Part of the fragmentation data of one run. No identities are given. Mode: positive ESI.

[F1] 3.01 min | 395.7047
86.076 (295)
119.030 (150)
120.064 (484)
136.059 (999)
155.065 (222)
155.103 (152)
217.123 (267)
229.144 (302)
245.120 (629)
258.119 (140)
261.114 (397)
302.140 (183)
318.138 (161)
390.174 (248)

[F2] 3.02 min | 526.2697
86.079 (86)
136.062 (356)
155.066 (242)
183.136 (94)
217.122 (140)
229.144 (999)
245.120 (232)
313.148 (114)
341.140 (97)
361.167 (163)
371.160 (86)
372.157 (86)
399.194 (115)
425.206 (231)

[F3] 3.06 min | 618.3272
86.075 (400)
91.036 (188)
120.064 (196)
136.060 (999)
185.152 (615)
213.149 (932)
217.125 (240)
230.109 (253)
233.119 (194)
431.220 (244)
477.986 (238)
512.247 (278)
540.005 (466)
616.308 (428)

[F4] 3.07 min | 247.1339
97.046 (63)
100.057 (141)
103.035 (221)
104.042 (66)
113.018 (181)
116.917 (72)
120.064 (999)
142.057 (69)
174.113 (980)
186.065 (63)
192.927 (57)
214.015 (56)
216.935 (56)
219.142 (74)

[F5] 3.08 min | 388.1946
171.136 (999)
177.090 (273)
297.130 (267)
298.135 (221)
303.104 (244)
320.136 (552)
325.665 (194)
342.187 (333)
345.679 (201)
346.163 (252)
361.655 (192)
368.663 (612)
384.660 (300)
385.159 (285)

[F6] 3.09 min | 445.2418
120.064 (88)
127.069 (153)
136.060 (999)
137.063 (101)
155.068 (232)
217.124 (349)
229.145 (859)
235.134 (496)
245.120 (349)
263.128 (135)
286.167 (223)
337.219 (91)
383.223 (488)
399.197 (208)

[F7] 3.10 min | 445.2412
120.064 (104)
136.060 (999)
155.066 (264)
217.122 (403)
229.145 (821)
230.146 (139)
235.134 (426)
245.119 (467)
252.127 (97)
263.129 (120)
286.167 (221)
383.223 (439)
384.225 (102)
399.197 (206)

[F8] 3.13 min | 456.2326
110.054 (48)
136.060 (999)
137.063 (53)
195.067 (49)
217.124 (65)
229.145 (77)
235.133 (399)
236.134 (96)
286.168 (55)
292.115 (46)
325.670 (47)
393.187 (51)
405.206 (99)
439.182 (63)

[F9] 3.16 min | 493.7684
86.073 (162)
116.054 (604)
121.071 (154)
136.060 (999)
155.067 (212)
183.137 (222)
185.157 (193)
229.146 (158)
235.134 (222)
246.117 (144)
252.123 (279)
337.220 (524)
365.205 (245)
399.195 (397)

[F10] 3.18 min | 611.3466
86.078 (149)
101.052 (83)
120.065 (81)
197.116 (175)
217.122 (96)
245.104 (999)
246.109 (144)
296.187 (226)
342.174 (162)
395.261 (135)
427.264 (119)
455.262 (158)
583.323 (205)
584.330 (124)

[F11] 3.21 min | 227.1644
84.937 (80)
86.077 (999)
87.079 (96)
101.934 (64)
102.957 (64)
110.054 (94)
114.075 (328)
133.949 (113)
149.124 (64)
154.145 (645)
155.148 (154)
179.020 (58)
199.163 (112)
209.122 (113)

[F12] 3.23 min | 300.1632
86.078 (49)
103.036 (46)
110.053 (95)
116.972 (50)
130.048 (999)
131.051 (205)
132.066 (58)
159.078 (131)
170.048 (75)
187.119 (59)
188.942 (58)
195.035 (49)
199.073 (56)
254.068 (51)

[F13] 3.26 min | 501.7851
127.070 (171)
136.059 (276)
155.066 (182)
185.153 (409)
213.149 (338)
217.123 (543)
229.143 (999)
230.149 (194)
245.123 (290)
261.110 (186)
286.168 (244)
383.223 (308)
399.201 (204)
408.191 (206)

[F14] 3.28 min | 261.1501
85.022 (41)
86.078 (68)
103.039 (38)
105.050 (104)
113.016 (70)
114.027 (50)
114.075 (80)
120.064 (999)
121.068 (84)
132.065 (79)
188.131 (239)
199.050 (38)
217.129 (39)
261.152 (44)

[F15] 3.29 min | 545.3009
86.076 (324)
127.072 (227)
136.059 (273)
155.070 (255)
173.115 (808)
201.110 (706)
211.099 (231)
229.143 (999)
230.148 (241)
233.117 (233)
286.171 (557)
300.186 (309)
383.224 (593)
384.231 (285)

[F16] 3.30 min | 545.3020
86.077 (398)
136.061 (406)
155.067 (314)
173.115 (999)
201.111 (572)
211.102 (362)
217.124 (301)
226.102 (231)
229.146 (905)
230.126 (239)
245.120 (352)
261.114 (242)
286.165 (486)
383.226 (701)

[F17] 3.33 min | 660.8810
86.077 (206)
120.063 (155)
197.117 (324)
199.094 (241)
227.092 (483)
229.105 (243)
247.118 (142)
296.190 (348)
342.175 (175)
344.175 (999)
395.259 (170)
472.290 (156)
492.313 (139)
583.318 (379)

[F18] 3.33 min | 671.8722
86.076 (200)
120.065 (163)
129.084 (174)
169.120 (406)
171.061 (216)
181.087 (135)
197.116 (999)
198.116 (133)
244.121 (151)
296.186 (838)
341.171 (179)
491.226 (163)
669.387 (142)
671.866 (286)

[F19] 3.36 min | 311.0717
84.061 (58)
92.032 (157)
102.113 (51)
108.027 (413)
110.044 (66)
154.045 (101)
155.049 (51)
155.998 (310)
156.063 (999)
170.078 (53)
218.015 (113)
245.095 (243)
295.100 (121)
311.073 (154)

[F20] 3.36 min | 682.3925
84.025 (145)
87.036 (111)
98.040 (131)
127.068 (145)
136.060 (196)
195.100 (156)
263.126 (201)
296.187 (111)
360.186 (999)
361.192 (117)
453.243 (159)
637.336 (158)
638.370 (114)
679.855 (195)

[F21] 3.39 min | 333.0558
77.017 (83)
84.060 (120)
125.040 (81)
130.052 (457)
194.009 (120)
198.837 (91)
210.168 (85)
211.894 (81)
230.034 (141)
231.033 (83)
236.942 (81)
255.091 (104)
301.022 (91)
333.054 (999)

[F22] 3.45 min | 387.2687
97.049 (104)
122.064 (114)
138.043 (93)
155.992 (102)
159.080 (87)
178.108 (421)
205.119 (999)
206.124 (166)
233.109 (87)
272.962 (93)
280.986 (97)
300.062 (104)
340.118 (85)
370.030 (85)

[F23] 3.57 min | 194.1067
103.998 (81)
106.029 (102)
107.031 (457)
118.971 (114)
131.992 (97)
134.069 (90)
135.027 (999)
136.033 (285)
141.952 (81)
147.022 (51)
150.957 (76)
152.985 (63)
158.020 (88)
162.019 (88)

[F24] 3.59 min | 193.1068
94.046 (89)
105.997 (127)
107.032 (295)
115.984 (109)
135.028 (999)
151.015 (93)
186.923 (111)

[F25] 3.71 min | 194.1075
84.940 (197)
101.999 (55)
107.032 (420)
108.033 (59)
119.002 (94)
135.027 (999)
166.098 (63)

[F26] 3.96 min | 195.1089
77.018 (163)
79.035 (71)
93.052 (75)
107.029 (290)
135.028 (999)
136.032 (69)
137.010 (65)
137.078 (98)
140.041 (92)
146.925 (106)
148.987 (82)
149.090 (139)
153.047 (67)
154.064 (77)

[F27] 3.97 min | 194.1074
84.061 (69)
98.041 (196)
105.028 (80)
107.031 (418)
110.934 (80)
116.915 (67)
135.029 (999)
136.031 (71)
174.941 (69)
180.915 (67)
188.958 (75)
194.105 (132)

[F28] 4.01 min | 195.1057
77.018 (82)
79.033 (82)
98.038 (87)
107.031 (999)
108.036 (110)
119.979 (92)
126.062 (82)
135.009 (87)
135.029 (813)
136.033 (259)
147.065 (118)
150.882 (92)
170.963 (115)
176.930 (92)

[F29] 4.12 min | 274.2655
85.085 (19)
88.057 (145)
89.059 (33)
99.966 (18)
102.076 (16)
106.068 (133)
107.068 (18)
108.945 (20)
134.923 (17)
150.882 (17)
195.905 (15)
230.232 (48)
256.254 (200)
274.266 (999)

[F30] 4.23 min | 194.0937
77.017 (50)
84.059 (62)
94.048 (77)
98.987 (87)
102.950 (60)
107.030 (701)
112.004 (54)
135.027 (999)
136.031 (113)
138.011 (83)
162.061 (53)
166.107 (52)
169.119 (65)
177.113 (41)

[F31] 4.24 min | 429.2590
98.967 (91)
133.975 (78)
164.904 (80)
188.901 (110)
191.005 (68)
226.939 (121)
229.855 (125)
232.933 (78)
254.891 (94)
266.888 (148)
281.082 (68)
333.930 (82)
368.870 (64)
429.255 (999)

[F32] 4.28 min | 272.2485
85.946 (62)
86.039 (106)
88.055 (308)
100.060 (164)
106.069 (183)
118.068 (83)
154.986 (59)
212.222 (87)
228.210 (63)
236.848 (67)
254.237 (999)
255.241 (110)
256.255 (216)
272.252 (155)

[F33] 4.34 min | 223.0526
75.005 (169)
84.940 (376)
119.033 (169)
138.060 (183)
139.056 (236)
139.905 (203)
151.007 (232)
170.996 (198)
176.971 (483)
190.987 (420)
192.983 (372)
207.023 (483)
209.000 (999)
218.940 (208)

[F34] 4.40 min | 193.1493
80.972 (50)
84.940 (99)
97.972 (50)
100.933 (52)
107.030 (282)
108.033 (112)
116.949 (46)
122.066 (56)
135.027 (999)
136.031 (76)
146.983 (60)
157.084 (100)
170.952 (48)
190.946 (60)

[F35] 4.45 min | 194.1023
77.018 (59)
81.994 (91)
84.938 (134)
93.050 (54)
99.042 (78)
100.059 (79)
107.031 (602)
111.076 (56)
135.028 (999)
138.082 (64)
147.078 (73)
152.065 (64)
153.934 (68)
194.102 (63)

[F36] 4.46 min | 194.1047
79.034 (32)
83.066 (61)
84.940 (39)
91.039 (56)
107.032 (297)
108.034 (89)
119.037 (67)
133.049 (42)
134.992 (59)
135.029 (999)
136.031 (121)
139.970 (48)

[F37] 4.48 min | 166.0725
84.940 (999)
95.040 (93)
102.952 (95)
103.033 (127)
119.052 (74)
120.064 (261)
124.072 (72)
149.005 (49)

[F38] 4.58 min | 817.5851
245.144 (21)
337.244 (53)
355.257 (999)
356.260 (268)
357.262 (29)
373.268 (545)
374.272 (148)
375.275 (24)

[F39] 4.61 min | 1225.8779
355.257 (454)
356.261 (112)
373.268 (999)
374.272 (263)
375.275 (38)
391.279 (88)
392.282 (20)
781.564 (31)
799.575 (98)
800.577 (52)
817.586 (325)
818.589 (173)
819.593 (47)

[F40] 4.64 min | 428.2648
159.104 (37)
199.137 (26)
213.151 (28)
227.167 (23)
245.144 (36)
247.159 (23)
319.233 (30)
355.257 (999)
356.261 (273)
357.261 (42)
373.269 (54)
393.209 (25)
411.214 (49)
412.218 (25)

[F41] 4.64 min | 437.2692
163.102 (100)
241.190 (95)
261.177 (118)
355.257 (999)
356.262 (425)
381.729 (90)
383.221 (84)
407.167 (156)
409.180 (285)
411.175 (172)
427.194 (272)
428.183 (98)
429.228 (84)
434.281 (412)

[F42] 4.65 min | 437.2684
108.077 (120)
186.131 (99)
199.137 (223)
222.158 (94)
227.132 (309)
241.190 (129)
355.256 (999)
356.262 (568)
393.144 (111)
409.176 (313)
410.184 (204)
417.371 (101)
427.191 (300)
434.280 (517)

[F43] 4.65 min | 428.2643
145.084 (25)
147.100 (41)
159.103 (33)
213.152 (46)
227.168 (25)
245.144 (49)
254.192 (30)
319.237 (31)
337.243 (35)
355.257 (999)
356.260 (287)
357.259 (39)
373.267 (52)
411.213 (60)

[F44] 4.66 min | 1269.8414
453.256 (98)
454.257 (29)
861.549 (999)
862.552 (541)
863.552 (152)
864.555 (36)
879.559 (27)
880.566 (22)

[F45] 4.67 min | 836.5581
355.256 (44)
373.268 (54)
426.316 (26)
431.273 (999)
432.276 (190)
433.280 (21)
449.284 (58)

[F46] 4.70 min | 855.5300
127.068 (57)
355.255 (172)
431.284 (94)
432.256 (93)
447.239 (701)
448.241 (118)
451.167 (73)
453.255 (298)
465.250 (676)
466.260 (157)
483.258 (189)
484.278 (59)
651.899 (65)
855.537 (999)

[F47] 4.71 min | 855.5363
86.078 (46)
355.252 (52)
373.266 (56)
431.274 (162)
432.282 (51)
447.246 (249)
453.255 (73)
465.247 (195)
483.253 (48)
651.380 (43)
651.891 (93)
652.384 (50)
654.913 (54)
855.534 (999)

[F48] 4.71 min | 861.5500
338.263 (51)
355.255 (71)
431.274 (269)
432.276 (119)
453.256 (999)
454.260 (511)
455.267 (55)
471.264 (113)
521.254 (57)
651.381 (81)
771.534 (53)
857.548 (143)
858.539 (74)
861.557 (140)

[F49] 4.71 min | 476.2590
147.100 (72)
161.119 (80)
199.140 (76)
273.179 (87)
355.258 (999)
356.257 (398)
373.261 (70)
432.278 (532)
433.287 (199)
447.238 (508)
448.250 (131)
453.253 (72)
465.248 (838)
466.248 (283)

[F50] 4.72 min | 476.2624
355.257 (999)
356.258 (604)
357.284 (98)
417.239 (102)
419.236 (92)
429.229 (133)
430.238 (122)
432.275 (523)
447.238 (785)
451.235 (107)
453.252 (92)
456.245 (262)
465.247 (823)
466.253 (240)

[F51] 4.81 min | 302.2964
81.048 (73)
84.065 (101)
89.002 (108)
106.070 (232)
179.022 (64)
186.909 (85)
201.033 (67)
224.933 (90)
232.950 (73)
251.073 (76)
283.859 (83)
284.283 (333)
292.169 (106)
302.296 (999)

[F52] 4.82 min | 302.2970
84.940 (28)
85.086 (45)
88.057 (179)
95.042 (30)
100.920 (38)
102.070 (36)
105.053 (27)
106.067 (140)
158.911 (30)
195.895 (28)
258.266 (36)
284.286 (140)
285.291 (28)
302.295 (999)

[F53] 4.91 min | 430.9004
90.958 (999)
142.921 (615)
158.996 (845)
209.053 (738)
210.953 (692)
226.936 (722)
246.898 (630)
263.867 (630)
270.855 (815)
310.852 (661)
319.224 (646)
357.007 (769)
409.873 (661)
425.081 (722)

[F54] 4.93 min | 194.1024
84.941 (64)
107.030 (847)
107.070 (69)
110.955 (86)
124.073 (58)
134.903 (65)
135.027 (999)
136.027 (71)
141.123 (67)
149.013 (51)
156.991 (48)
182.059 (72)
194.104 (102)

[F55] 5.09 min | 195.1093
80.038 (38)
98.041 (176)
107.031 (713)
109.941 (58)
118.957 (77)
120.963 (44)
135.028 (999)
136.033 (65)
138.993 (55)
141.998 (63)
149.089 (44)
150.048 (39)
154.061 (89)

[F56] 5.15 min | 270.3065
85.081 (23)
102.106 (28)
128.975 (19)
146.095 (18)
160.912 (20)
170.983 (21)
172.929 (18)
184.186 (19)
186.208 (341)
187.210 (58)
188.938 (21)
196.932 (20)
245.065 (23)
270.306 (999)

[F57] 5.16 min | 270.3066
84.060 (10)
99.969 (11)
100.098 (16)
102.110 (58)
110.017 (13)
126.942 (14)
186.176 (12)
186.208 (400)
187.213 (27)
192.986 (12)
222.129 (12)
242.190 (13)
268.738 (14)
270.307 (999)

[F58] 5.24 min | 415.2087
85.008 (81)
87.026 (83)
91.034 (143)
100.981 (73)
103.039 (118)
119.069 (999)
135.069 (79)
157.064 (73)
197.071 (79)
203.169 (93)
271.133 (79)
297.881 (77)
376.176 (75)
413.255 (96)

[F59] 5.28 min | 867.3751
176.060 (21)
378.905 (23)
398.896 (21)
453.164 (999)
454.167 (218)
455.164 (147)
460.873 (22)
740.896 (24)

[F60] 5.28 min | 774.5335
113.052 (41)
140.051 (39)
158.947 (49)
226.940 (124)
316.898 (53)
361.224 (49)
365.107 (40)
368.881 (38)
434.866 (55)
437.190 (999)
438.195 (247)
439.194 (42)
518.589 (38)
651.627 (43)

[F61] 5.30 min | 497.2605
83.040 (381)
134.981 (98)
158.953 (106)
172.998 (111)
180.054 (88)
233.040 (168)
243.966 (102)
271.059 (108)
291.862 (111)
303.170 (104)
352.821 (108)
414.841 (102)
437.190 (999)
438.199 (192)

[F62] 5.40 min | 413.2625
85.007 (46)
90.959 (70)
91.033 (45)
107.067 (247)
119.069 (999)
120.074 (225)
133.046 (51)
135.062 (88)
182.904 (52)
233.111 (48)
295.197 (61)
298.864 (44)
315.047 (47)
413.266 (131)

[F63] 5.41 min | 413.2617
93.051 (62)
103.039 (57)
107.068 (153)
107.950 (63)
115.036 (57)
119.069 (999)
133.044 (65)
135.066 (115)
237.100 (65)
268.937 (65)
276.921 (71)
344.879 (68)
352.944 (100)
413.263 (331)

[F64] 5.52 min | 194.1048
107.031 (999)
122.070 (95)
131.937 (93)
132.966 (58)
135.028 (993)
136.031 (66)
136.996 (46)
137.031 (91)
154.059 (60)
179.092 (66)
194.104 (207)

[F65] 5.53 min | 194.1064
80.039 (61)
88.019 (60)
107.031 (476)
110.957 (76)
121.060 (87)
124.978 (43)
135.028 (999)
136.034 (195)
137.089 (78)
150.075 (67)
151.087 (108)
163.083 (87)
174.937 (67)

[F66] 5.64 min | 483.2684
140.941 (62)
155.064 (62)
236.967 (78)
340.795 (63)
341.225 (53)
412.829 (99)
437.258 (999)
438.258 (167)
439.273 (113)
440.298 (50)
440.315 (56)
455.267 (50)
463.284 (53)
464.278 (84)

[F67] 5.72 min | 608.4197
247.161 (42)
339.259 (32)
357.272 (999)
358.277 (308)
359.283 (55)
394.261 (35)
412.269 (51)
412.765 (40)
431.243 (156)
449.256 (245)
450.255 (104)
451.249 (30)
467.265 (120)
468.278 (45)

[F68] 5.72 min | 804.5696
357.273 (36)
415.277 (999)
416.281 (197)
433.288 (157)
434.292 (30)
608.417 (34)
608.923 (21)

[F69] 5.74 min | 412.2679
109.083 (125)
135.103 (74)
147.106 (46)
149.112 (48)
163.134 (72)
189.148 (57)
203.169 (53)
243.200 (81)
247.162 (74)
301.201 (50)
321.254 (47)
357.273 (999)
358.274 (201)
395.224 (111)

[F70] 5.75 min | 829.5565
357.278 (20)
415.278 (122)
416.285 (36)
433.270 (29)
437.188 (347)
437.259 (999)
438.191 (40)
438.263 (327)
439.259 (24)
455.268 (40)

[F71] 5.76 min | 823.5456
357.271 (63)
415.274 (149)
431.257 (123)
432.241 (40)
437.208 (66)
437.259 (173)
449.253 (75)
465.228 (39)
467.264 (59)
627.394 (233)
627.895 (213)
628.404 (64)
628.891 (91)
823.543 (999)

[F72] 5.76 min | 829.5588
357.277 (23)
415.282 (73)
437.191 (515)
437.260 (999)
438.194 (54)
438.267 (222)
439.267 (62)
455.271 (34)
636.377 (25)
757.530 (31)
825.547 (37)
829.564 (295)

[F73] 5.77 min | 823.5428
415.279 (382)
416.275 (120)
431.244 (408)
432.242 (133)
433.294 (98)
437.189 (228)
437.263 (693)
449.252 (703)
450.257 (114)
467.270 (292)
468.273 (90)
627.384 (196)
628.390 (97)
823.540 (999)

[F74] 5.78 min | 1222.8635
437.259 (393)
438.263 (142)
439.271 (24)
824.551 (21)
825.547 (52)
826.550 (27)
827.550 (29)
829.561 (999)
830.564 (520)
831.566 (149)
832.563 (21)

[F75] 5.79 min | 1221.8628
437.261 (717)
438.264 (210)
439.269 (35)
823.542 (31)
824.551 (171)
825.548 (108)
826.558 (30)
827.541 (27)
829.560 (999)
830.563 (520)
831.566 (148)
832.560 (35)

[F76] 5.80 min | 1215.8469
431.256 (28)
437.257 (34)
823.544 (999)
824.043 (22)
824.547 (533)
825.549 (155)
826.541 (26)
827.551 (22)
829.560 (467)
830.567 (77)

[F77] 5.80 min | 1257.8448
437.263 (29)
473.238 (999)
474.240 (230)
475.236 (337)
476.237 (59)
829.567 (39)
851.536 (21)
865.535 (77)
866.546 (23)

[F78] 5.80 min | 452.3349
107.068 (102)
135.103 (75)
151.106 (69)
161.125 (111)
181.111 (83)
195.131 (78)
321.247 (106)
357.273 (405)
358.269 (88)
397.244 (62)
413.230 (87)
415.275 (999)
431.236 (140)
433.293 (197)

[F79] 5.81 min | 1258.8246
437.258 (21)
473.237 (999)
474.244 (189)
475.237 (261)
476.236 (90)
865.536 (110)
866.541 (51)

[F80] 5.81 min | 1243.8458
415.269 (93)
807.572 (79)
829.562 (179)
830.554 (111)
842.501 (119)
846.521 (58)
847.527 (69)
848.528 (76)
849.024 (199)
851.539 (999)
852.545 (431)
853.571 (99)
1052.672 (113)
1243.837 (79)

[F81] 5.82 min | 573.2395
179.016 (96)
181.072 (127)
322.082 (91)
352.201 (146)
379.303 (101)
416.275 (117)
416.300 (98)
419.239 (91)
432.256 (115)
437.258 (999)
438.260 (280)
449.245 (91)
468.281 (117)
505.251 (314)

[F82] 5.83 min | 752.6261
90.955 (91)
174.939 (78)
215.165 (87)
231.085 (74)
253.141 (123)
341.293 (87)
360.316 (225)
361.144 (81)
415.273 (999)
416.273 (182)
433.284 (185)
606.850 (93)
625.039 (78)
683.301 (87)

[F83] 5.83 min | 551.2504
147.109 (69)
151.098 (47)
158.957 (50)
329.085 (42)
357.279 (155)
437.203 (42)
437.261 (999)
438.265 (217)
439.266 (185)
449.268 (55)
480.153 (50)
495.214 (57)
505.248 (174)
506.246 (103)

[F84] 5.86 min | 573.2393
104.089 (84)
158.950 (67)
233.100 (79)
303.890 (71)
361.731 (103)
434.281 (81)
437.260 (999)
438.262 (268)
439.267 (93)
440.027 (81)
505.255 (123)
506.252 (211)
556.209 (84)
573.242 (168)

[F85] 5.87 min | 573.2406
147.065 (60)
167.066 (75)
193.120 (67)
244.917 (67)
292.886 (60)
319.834 (79)
413.230 (78)
431.193 (72)
437.260 (999)
438.259 (436)
467.264 (66)
505.251 (166)
506.251 (62)
529.198 (104)

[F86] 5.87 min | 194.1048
92.038 (56)
92.930 (61)
99.046 (65)
105.052 (114)
107.031 (961)
134.077 (65)
135.028 (999)
164.039 (72)
192.167 (70)
194.104 (50)

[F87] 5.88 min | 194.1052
88.934 (54)
95.032 (58)
95.063 (80)
99.005 (46)
105.048 (66)
106.045 (61)
107.031 (637)
108.068 (47)
133.044 (54)
134.077 (84)
135.028 (999)
136.035 (180)
191.002 (60)
194.106 (169)

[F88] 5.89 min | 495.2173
83.039 (103)
157.068 (214)
220.929 (118)
247.055 (93)
264.263 (79)
280.898 (88)
287.126 (118)
288.924 (76)
301.122 (91)
415.292 (88)
437.258 (999)
438.268 (165)
439.218 (137)
481.092 (113)

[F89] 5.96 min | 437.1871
154.001 (78)
168.926 (97)
190.146 (78)
214.906 (81)
220.923 (88)
242.849 (102)
258.915 (88)
274.134 (100)
280.906 (74)
309.126 (83)
314.837 (76)
333.200 (88)
339.261 (81)
437.189 (999)

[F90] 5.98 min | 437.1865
83.067 (106)
124.948 (94)
135.063 (89)
163.059 (119)
163.103 (92)
191.164 (92)
194.963 (87)
196.152 (121)
277.134 (89)
333.196 (99)
358.272 (96)
360.081 (101)
371.151 (94)
437.189 (999)

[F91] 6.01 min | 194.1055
96.027 (50)
98.041 (76)
105.025 (54)
105.052 (102)
106.059 (70)
107.031 (999)
108.031 (131)
118.033 (52)
135.028 (958)
138.123 (53)
139.095 (67)
151.942 (50)
192.077 (53)
194.107 (143)

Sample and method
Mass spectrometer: maXis
Study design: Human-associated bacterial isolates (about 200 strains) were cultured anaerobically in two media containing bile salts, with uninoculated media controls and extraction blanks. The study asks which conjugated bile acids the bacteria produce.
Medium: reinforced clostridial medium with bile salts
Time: 72 h anaerobic incubation
Strain: Parvimonas sp. F0139
Extract: methanol
Method: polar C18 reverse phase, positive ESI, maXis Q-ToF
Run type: medium control
Data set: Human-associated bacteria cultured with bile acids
